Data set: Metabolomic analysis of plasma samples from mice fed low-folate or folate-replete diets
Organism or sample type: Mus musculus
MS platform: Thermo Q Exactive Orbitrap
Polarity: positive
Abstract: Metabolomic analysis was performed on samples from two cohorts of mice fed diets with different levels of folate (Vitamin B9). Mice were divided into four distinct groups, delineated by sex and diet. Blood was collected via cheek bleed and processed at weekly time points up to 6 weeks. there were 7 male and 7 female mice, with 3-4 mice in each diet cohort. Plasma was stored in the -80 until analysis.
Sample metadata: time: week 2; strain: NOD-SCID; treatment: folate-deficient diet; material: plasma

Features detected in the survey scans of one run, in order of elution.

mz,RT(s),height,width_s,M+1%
87.063,246,1.3e5,12,-
151.087,246,1.2e5,22,-
180.102,246,1.1e5,80,-
147.044,246,9.2e4,12,-
262.201,248,2.0e5,19,-
864.576,249,1.3e5,22,-
872.767,249,1.2e5,48,-
198.132,249,1.2e5,21,-
228.123,249,9.5e4,26,-
903.818,249,8.7e4,32,-
139.050,250,9.3e5,5,-
136.076,250,7.2e5,19,10
190.107,250,2.7e5,39,-
165.055,250,1.1e5,15,-
229.199,250,1.0e5,34,-
224.092,251,7.6e5,20,12
178.086,251,2.7e5,21,-
218.082,251,1.0e5,20,-
140.071,251,9.3e4,20,-
197.129,252,1.0e6,25,-
85.076,252,3.2e5,8,-
255.134,252,2.0e5,36,-
227.103,252,1.8e5,21,-
836.745,252,1.0e5,20,-
92.732,252,9.5e4,9,-
172.097,254,9.4e5,27,-
156.102,254,2.3e5,28,-
405.199,254,1.4e5,83,-
257.113,255,3.7e5,23,-
841.066,255,1.4e5,20,-
167.107,255,1.0e5,32,-
170.081,255,8.7e4,28,-
257.149,257,3.9e5,194,-
258.108,257,2.0e5,18,-
199.108,257,1.3e5,36,-
154.044,257,9.1e4,8,-
731.605,257,9.0e4,15,-
212.128,257,8.7e4,14,-
149.117,258,1.3e6,45,-
112.051,258,4.3e5,20,-
